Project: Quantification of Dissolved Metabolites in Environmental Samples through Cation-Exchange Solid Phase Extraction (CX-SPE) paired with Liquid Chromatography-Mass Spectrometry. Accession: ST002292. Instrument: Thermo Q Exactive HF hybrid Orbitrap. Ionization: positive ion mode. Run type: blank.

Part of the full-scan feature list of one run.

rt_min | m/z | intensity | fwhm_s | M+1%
9.67 | 289.176 | 1.9e4 | 19 | -
9.67 | 302.305 | 1.4e4 | 8 | -
9.68 | 195.113 | 2.0e4 | 29 | -
9.68 | 108.081 | 1.9e4 | 14 | -
9.68 | 561.209 | 1.5e4 | 10 | -
9.70 | 105.045 | 8.5e4 | 13 | -
9.70 | 217.107 | 1.8e4 | 100 | -
9.70 | 229.072 | 1.8e4 | 28 | -
9.70 | 243.150 | 1.7e4 | 20 | -
9.70 | 281.149 | 1.7e4 | 12 | -
9.70 | 256.264 | 1.5e4 | 14 | -
9.71 | 467.147 | 6.6e4 | 90 | -
9.71 | 145.986 | 3.1e4 | 246 | -
9.71 | 403.594 | 1.7e4 | 8 | -
9.71 | 158.118 | 1.6e4 | 13 | -
9.71 | 103.095 | 1.4e4 | 11 | -
9.71 | 101.035 | 1.3e4 | 7 | -
9.73 | 133.063 | 2.6e4 | 11 | -
9.73 | 165.066 | 1.9e4 | 12 | -
9.73 | 107.090 | 1.7e4 | 17 | -
9.74 | 135.044 | 2.2e4 | 36 | -
9.74 | 166.086 | 1.9e4 | 22 | -
9.74 | 108.056 | 1.8e4 | 24 | -
9.74 | 96.058 | 1.5e4 | 24 | -
9.74 | 188.128 | 1.4e4 | 8 | -
9.76 | 106.053 | 5.2e4 | 8 | -
9.76 | 445.667 | 4.8e4 | 40 | -
9.76 | 406.203 | 4.0e4 | 104 | -
9.76 | 532.720 | 3.0e4 | 15 | -
9.76 | 141.113 | 2.1e4 | 29 | -
9.76 | 316.188 | 2.0e4 | 40 | -
9.76 | 137.071 | 1.6e4 | 5 | -
9.78 | 456.027 | 8.0e4 | 157 | -
9.78 | 353.936 | 5.8e4 | 111 | -
9.78 | 464.993 | 3.8e4 | 79 | -
9.78 | 232.062 | 2.9e4 | 32 | -
9.78 | 397.398 | 1.8e4 | 49 | -
9.78 | 178.108 | 1.8e4 | 11 | -
9.78 | 149.060 | 1.6e4 | 50 | -
9.78 | 421.049 | 1.4e4 | 14 | -
9.79 | 136.022 | 5.1e4 | 13 | -
9.79 | 525.106 | 1.7e4 | 43 | -
9.79 | 233.112 | 1.6e4 | 25 | -
9.79 | 147.055 | 1.4e4 | 11 | -
9.81 | 370.963 | 3.3e4 | 89 | -
9.81 | 98.985 | 1.9e4 | 60 | -
9.81 | 261.121 | 1.9e4 | 43 | -
9.81 | 486.020 | 1.8e4 | 8 | -
9.81 | 222.113 | 1.7e4 | 11 | -
9.81 | 209.154 | 1.7e4 | 8 | -
9.82 | 554.733 | 1.7e4 | 10 | -
9.82 | 154.050 | 1.5e4 | 9 | -
9.82 | 536.165 | 1.4e4 | 8 | -
9.84 | 350.612 | 2.1e4 | 41 | -
9.84 | 540.230 | 2.1e4 | 65 | -
9.84 | 302.305 | 2.0e4 | 41 | -
9.84 | 122.060 | 2.0e4 | 52 | -
9.84 | 361.603 | 1.6e4 | 15 | -
9.84 | 319.055 | 1.5e4 | 8 | -
9.84 | 153.066 | 1.5e4 | 16 | -
9.84 | 413.266 | 1.3e4 | 13 | -
9.85 | 105.045 | 8.6e4 | 58 | -
9.85 | 136.076 | 1.7e4 | 49 | -
9.85 | 318.300 | 1.7e4 | 20 | -
9.85 | 100.040 | 1.6e4 | 6 | -
9.85 | 369.599 | 1.4e4 | 11 | -
9.87 | 230.150 | 1.7e4 | 12 | -
9.87 | 181.097 | 1.6e4 | 19 | -
9.87 | 180.109 | 1.6e4 | 26 | -
9.89 | 186.222 | 1.7e4 | 31 | -
9.89 | 126.086 | 1.5e4 | 24 | -
9.90 | 111.017 | 2.8e4 | 8 | -
9.92 | 412.390 | 1.1e5 | 4 | -
9.92 | 354.336 | 6.2e4 | 8 | -
9.92 | 296.053 | 2.6e4 | 6 | -
9.92 | 203.053 | 1.9e4 | 10 | -
9.92 | 220.133 | 1.6e4 | 24 | -
9.92 | 317.171 | 1.6e4 | 28 | -
9.92 | 410.374 | 1.6e4 | 6 | -
9.93 | 106.053 | 5.0e4 | 8 | -
9.93 | 452.321 | 2.4e4 | 36 | -
9.93 | 152.071 | 2.1e4 | 13 | -
9.93 | 243.150 | 1.8e4 | 24 | -
9.93 | 315.301 | 1.8e4 | 52 | -
9.93 | 178.986 | 1.6e4 | 14 | -
9.93 | 185.129 | 1.3e4 | 11 | -
9.95 | 140.057 | 2.3e4 | 164 | -
9.96 | 137.071 | 1.8e4 | 10 | -
9.98 | 138.055 | 1.5e4 | 14 | -
9.98 | 401.248 | 1.4e4 | 6 | -
9.98 | 139.075 | 1.4e4 | 13 | -
9.99 | 187.144 | 7.0e4 | 17 | -
9.99 | 162.113 | 6.2e4 | 15 | -
9.99 | 89.060 | 1.9e4 | 13 | -
9.99 | 198.149 | 1.7e4 | 41 | -
9.99 | 352.260 | 1.7e4 | 10 | -
9.99 | 135.067 | 1.7e4 | 17 | -
10.01 | 140.071 | 2.0e4 | 17 | -
10.01 | 137.082 | 1.6e4 | 13 | -
10.01 | 155.082 | 1.5e4 | 9 | -
